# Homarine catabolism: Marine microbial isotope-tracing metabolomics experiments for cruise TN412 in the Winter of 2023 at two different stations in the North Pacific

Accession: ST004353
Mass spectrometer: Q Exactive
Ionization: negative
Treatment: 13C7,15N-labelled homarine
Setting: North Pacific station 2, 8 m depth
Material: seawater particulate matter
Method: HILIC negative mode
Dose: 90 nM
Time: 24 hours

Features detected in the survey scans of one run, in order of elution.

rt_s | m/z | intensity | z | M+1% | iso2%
347 | 61.004 | 5.4e4 | - | - | -
347 | 66.017 | 5.1e4 | - | - | -
347 | 212.236 | 5.0e4 | - | - | -
347 | 187.098 | 4.2e4 | - | - | -
347 | 100.003 | 4.2e4 | - | - | -
348 | 61.017 | 4.3e5 | - | - | -
348 | 146.046 | 5.9e4 | - | - | -
348 | 211.912 | 5.3e4 | - | - | -
348 | 68.024 | 4.1e4 | - | - | -
349 | 98.024 | 2.4e5 | - | - | -
349 | 108.019 | 2.4e5 | - | - | -
349 | 125.034 | 2.0e5 | - | - | -
349 | 113.034 | 1.7e5 | - | - | -
349 | 112.050 | 1.6e5 | - | - | -
349 | 96.008 | 1.5e5 | - | - | -
349 | 140.045 | 1.3e5 | - | - | -
349 | 84.019 | 1.2e5 | - | - | -
349 | 107.037 | 1.2e5 | - | - | -
349 | 94.003 | 1.1e5 | - | - | -
349 | 117.020 | 9.9e4 | - | - | -
349 | 72.008 | 9.0e4 | - | - | -
349 | 72.992 | 8.7e4 | - | - | -
349 | 151.050 | 8.2e4 | - | - | -
349 | 188.093 | 7.8e4 | - | - | -
349 | 191.057 | 7.2e4 | - | - | -
349 | 109.051 | 6.9e4 | - | - | -
349 | 87.019 | 6.2e4 | - | - | -
349 | 227.105 | 6.2e4 | - | - | -
349 | 135.019 | 6.2e4 | - | - | -
349 | 154.061 | 6.2e4 | - | - | -
349 | 93.019 | 6.1e4 | - | - | -
349 | 97.003 | 6.1e4 | - | - | -
349 | 218.104 | 6.0e4 | - | - | -
349 | 243.100 | 5.7e4 | - | - | -
349 | 152.082 | 5.6e4 | - | - | -
349 | 112.039 | 5.2e4 | - | - | -
349 | 134.054 | 4.8e4 | - | - | -
349 | 87.008 | 4.8e4 | - | - | -
349 | 128.034 | 4.5e4 | - | - | -
349 | 159.030 | 4.3e4 | - | - | -
349 | 187.073 | 4.2e4 | - | - | -
350 | 93.028 | 4.4e4 | - | - | -
351 | 334.896 | 1.3e5 | - | - | -
351 | 115.039 | 6.6e4 | - | - | -
352 | 312.011 | 5.3e4 | - | - | -
352 | 103.029 | 4.1e4 | - | - | -
352 | 148.112 | 4.1e4 | - | - | -
353 | 72.016 | 6.7e4 | - | - | -
353 | 440.860 | 5.8e4 | - | - | -
354 | 473.283 | 4.3e4 | - | - | -
354 | 506.832 | 4.2e4 | - | - | -
355 | 176.057 | 4.1e4 | - | - | -
356 | 93.045 | 6.1e4 | - | - | -
357 | 199.073 | 6.3e4 | - | - | -
357 | 137.046 | 6.2e4 | - | - | -
357 | 155.035 | 4.9e4 | - | - | -
357 | 158.035 | 4.9e4 | - | - | -
359 | 122.966 | 3.9e5 | - | - | -
360 | 93.033 | 2.9e5 | - | - | -
361 | 184.967 | 5.7e4 | - | - | -
361 | 151.039 | 5.6e4 | - | - | -
362 | 237.089 | 4.6e4 | - | - | -
362 | 117.091 | 9.8e4 | - | - | -
362 | 221.154 | 4.1e4 | - | - | -
363 | 171.138 | 4.9e4 | - | - | -
363 | 66.017 | 4.5e4 | - | - | -
364 | 61.036 | 8.1e4 | - | - | -
364 | 61.037 | 5.9e4 | - | - | -
364 | 96.984 | 4.7e4 | - | - | -
364 | 97.003 | 4.1e4 | - | - | -
365 | 211.073 | 5.1e4 | - | - | -
367 | 96.976 | 1.3e5 | - | - | -
367 | 151.050 | 4.9e4 | - | - | -
367 | 122.054 | 4.8e4 | - | - | -
367 | 337.906 | 4.4e4 | - | - | -
367 | 187.073 | 4.2e4 | - | - | -
368 | 61.027 | 6.9e4 | - | - | -
368 | 471.943 | 6.5e4 | - | - | -
368 | 121.059 | 5.7e4 | - | - | -
368 | 200.057 | 5.0e4 | - | - | -
368 | 61.004 | 4.8e4 | - | - | -
369 | 311.168 | 4.3e4 | - | - | -
370 | 123.030 | 6.5e4 | - | - | -
370 | 119.035 | 5.4e4 | - | - | -
370 | 148.112 | 4.2e4 | - | - | -
370 | 119.048 | 4.0e4 | - | - | -
371 | 146.054 | 5.5e4 | - | - | -
371 | 137.071 | 4.8e4 | - | - | -
371 | 115.039 | 4.7e4 | - | - | -
371 | 227.105 | 4.4e4 | - | - | -
372 | 91.039 | 1.2e5 | - | - | -
373 | 227.202 | 4.8e4 | - | - | -
374 | 116.034 | 4.3e4 | - | - | -
376 | 112.039 | 5.9e4 | - | - | -
376 | 139.062 | 5.4e4 | - | - | -
376 | 238.127 | 5.0e4 | - | - | -
376 | 96.044 | 4.8e4 | - | - | -
376 | 146.046 | 4.7e4 | - | - | -
378 | 61.017 | 3.0e5 | - | - | -
378 | 224.045 | 1.1e5 | - | - | -
